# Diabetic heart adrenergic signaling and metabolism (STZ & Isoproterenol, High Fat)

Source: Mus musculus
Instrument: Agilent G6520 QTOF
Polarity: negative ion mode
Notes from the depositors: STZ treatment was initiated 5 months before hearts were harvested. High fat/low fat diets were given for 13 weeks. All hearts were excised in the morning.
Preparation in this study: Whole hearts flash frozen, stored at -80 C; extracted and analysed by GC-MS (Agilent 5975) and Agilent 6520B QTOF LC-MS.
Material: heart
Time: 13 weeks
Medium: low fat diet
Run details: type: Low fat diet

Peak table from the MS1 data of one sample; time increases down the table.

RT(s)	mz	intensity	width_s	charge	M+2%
283	534.476	1.1e3	51	-	-
283	147.992	1.1e3	56	-	-
283	452.128	9.7e2	42	-	-
283	803.449	9.5e2	17	-	-
283	481.250	8.4e2	6	-	-
283	815.538	7.7e2	17	-	-
284	298.238	1.4e3	10	-	-
284	343.062	1.4e3	12	-	-
284	729.500	1.3e3	17	-	-
285	299.250	3.2e3	18	-	-
285	874.477	7.8e2	20	-	-
286	221.149	2.2e3	20	-	-
286	337.302	1.4e3	25	-	-
286	479.167	8.5e2	12	-	-
287	819.521	1.5e3	32	-	-
287	592.356	1.1e3	7	-	-
287	245.972	8.3e2	17	-	-
288	886.588	9.7e2	41	-	-
289	89.041	2.5e3	63	-	-
289	270.038	2.1e3	15	-	-
289	217.027	1.1e3	12	-	-
289	898.501	8.7e2	9	-	-
290	912.608	2.4e3	36	1	-
291	817.519	3.0e3	52	-	-
291	147.041	2.8e3	26	-	-
291	353.334	2.8e3	35	-	-
291	288.076	1.9e3	32	-	-
291	133.011	1.0e3	27	-	-
291	891.561	8.4e2	19	-	-
292	298.243	1.2e3	21	-	-
293	818.517	2.9e3	39	-	-
293	848.517	1.7e3	14	1	-
293	481.247	1.3e3	14	-	-
293	343.063	1.3e3	8	-	-
295	885.587	1.6e3	43	-	-
295	814.535	1.2e3	21	-	-
295	112.983	9.4e2	10	-	-
296	204.079	2.3e3	20	-	-
296	570.452	1.9e3	27	-	-
296	97.026	1.8e3	45	-	-
296	343.114	1.3e3	10	-	-
296	592.352	1.1e3	25	-	-
297	145.998	2.9e3	71	-	-
297	365.225	1.2e3	52	-	-
297	318.054	1.2e3	27	-	-
298	341.071	2.9e3	34	-	-
298	443.121	1.7e3	62	1	-
298	203.989	1.4e3	69	-	-
298	195.133	1.3e3	25	-	-
298	940.575	8.8e2	20	-	-
298	342.121	8.0e2	6	-	-
299	848.533	1.8e3	14	1	48
299	844.528	1.5e3	18	-	-
299	333.272	9.5e2	28	-	-
300	570.454	1.8e3	41	1	-
300	125.015	1.6e3	34	-	-
300	642.543	1.5e3	147	-	-
300	170.006	1.2e3	42	-	-
300	823.555	1.0e3	39	-	-
301	240.162	1.6e3	19	-	-
301	150.037	1.0e3	33	-	-
301	354.337	8.4e2	36	-	-
301	357.040	8.1e2	27	-	-
301	640.524	8.0e2	14	-	-
302	436.155	2.7e3	45	-	-
303	221.068	9.3e2	35	-	-
303	572.451	8.9e2	40	-	-
303	769.522	8.5e2	20	-	-
304	212.062	1.9e3	58	-	-
304	239.071	1.2e3	33	-	-
304	805.531	1.1e3	9	-	-
305	343.114	1.2e3	6	-	-
305	271.105	8.1e2	5	-	-
305	465.134	7.9e2	11	-	-
306	131.061	3.1e3	74	-	-
306	635.195	1.3e3	43	-	-
306	917.648	9.9e2	33	1	-
306	113.050	9.7e2	42	-	-
306	659.562	8.7e2	57	-	-
307	342.114	8.0e2	10	-	-
309	271.221	3.0e3	24	1	-
309	236.099	2.0e3	21	-	-
309	269.229	1.3e3	19	-	-
309	221.063	1.0e3	35	-	-
309	733.483	1.0e3	28	-	-
309	643.544	7.8e2	26	-	-
310	898.473	1.8e3	50	-	-
310	220.140	1.4e3	17	-	-
311	189.026	8.9e2	21	-	-
312	241.085	1.5e3	58	-	-
312	150.035	8.8e2	12	-	-
312	301.087	8.6e2	19	-	-
312	465.153	7.7e2	7	-	-
313	474.181	1.3e3	39	-	-
313	647.600	8.4e2	51	-	-
314	822.545	1.9e3	51	-	-
314	759.499	1.5e3	39	-	-
314	269.123	1.1e3	10	-	-
314	995.564	1.0e3	28	-	-
314	716.510	8.3e2	15	-	-
315	821.519	2.4e3	34	-	-
315	832.607	1.7e3	37	-	-
315	899.480	1.1e3	45	-	-
315	149.042	9.7e2	44	-	-
316	627.485	3.5e3	31	-	-
316	737.519	1.7e3	62	1	-
316	311.212	1.2e3	21	-	-
316	193.117	1.0e3	22	-	-
317	134.004	3.5e3	9	-	-
317	130.160	1.1e3	26	-	-
317	380.084	1.1e3	44	-	-
317	170.008	1.1e3	26	-	-
318	961.618	3.2e3	51	-	-
318	993.560	1.8e3	48	1	-
318	311.216	1.2e3	24	-	-
318	833.610	1.1e3	30	1	-
318	823.543	8.7e2	8	-	-
319	177.038	1.1e3	39	-	-
320	739.521	8.7e2	68	-	-
321	214.147	1.1e3	16	-	-
321	407.150	1.0e3	15	-	-
321	189.020	8.4e2	20	-	-
321	778.526	8.1e2	13	-	-
322	628.489	1.7e3	31	-	-
322	241.207	1.2e3	8	-	-
322	251.161	1.2e3	14	-	-
323	900.478	1.5e3	63	1	-
323	806.526	1.4e3	47	-	-
323	573.158	1.2e3	13	-	-
323	501.235	1.0e3	25	-	-
323	203.079	9.0e2	8	-	-
323	769.524	8.3e2	39	-	-
324	187.126	1.8e3	22	-	-
324	501.242	1.0e3	11	-	-
324	994.562	9.8e2	21	-	-
325	478.073	1.8e3	40	-	-
325	629.498	9.1e2	35	-	-
325	991.932	8.8e2	128	-	-
325	794.535	8.3e2	63	-	-
326	962.621	2.3e3	51	1	-
326	1051.041	1.8e3	67	1	-
326	436.150	1.8e3	15	-	-
326	393.365	1.5e3	34	1	-
326	1088.652	1.0e3	45	-	-
327	183.135	1.3e3	7	-	-
328	271.096	1.2e3	19	-	-
328	763.542	8.1e2	32	-	-
329	407.148	1.4e3	107	-	-
330	805.526	2.6e3	58	-	-
330	165.975	1.4e3	10	-	-
330	330.246	1.0e3	11	-	-
330	310.120	8.6e2	19	-	-
331	1074.619	2.3e3	35	1	-
331	1131.571	1.1e3	34	-	-
331	1098.628	9.0e2	35	1	-
331	938.974	8.2e2	112	-	-
332	543.128	2.1e3	29	-	-
332	834.519	9.6e2	13	-	-
333	292.162	1.5e3	37	-	-
333	1108.590	1.4e3	40	-	-
333	268.215	8.4e2	18	-	-
334	535.142	3.9e3	29	-	-
334	359.109	9.2e2	19	-	-
334	313.231	8.4e2	23	-	-
335	436.088	1.5e3	25	1	-
335	1130.571	1.4e3	38	-	-
335	161.041	1.3e3	76	-	-
335	817.528	8.9e2	10	-	-
335	281.390	7.8e2	26	-	-
336	304.045	2.6e3	37	-	-
336	168.016	9.1e2	10	-	-
336	391.280	8.9e2	48	-	-
336	810.493	8.6e2	34	-	-
336	833.601	8.2e2	10	-	-
337	108.017	3.1e3	38	-	-
337	241.206	1.2e3	16	-	-
338	211.997	1.8e3	11	-	-
338	368.353	1.5e3	39	-	-
338	536.145	1.1e3	32	-	-
338	199.162	9.9e2	6	-	-
338	488.122	8.6e2	13	-	-
339	646.597	1.4e3	135	-	-
339	212.063	1.2e3	9	-	-
339	168.014	1.2e3	91	-	-
339	269.233	1.1e3	9	-	-
339	306.049	8.5e2	40	-	-
339	263.053	8.1e2	14	-	-
340	837.529	2.0e3	55	-	-
340	169.118	1.9e3	37	-	-
340	609.176	1.5e3	41	-	-
340	306.244	7.7e2	17	-	-
341	326.026	1.6e3	42	-	-
341	1109.591	9.2e2	36	1	57
341	581.217	9.0e2	29	-	-
341	1132.588	8.6e2	12	-	-
342	239.070	1.6e3	16	-	-
342	208.065	1.1e3	46	-	-
342	763.552	8.3e2	9	-	-
343	557.124	3.4e3	37	-	-
344	850.539	1.3e3	41	-	-
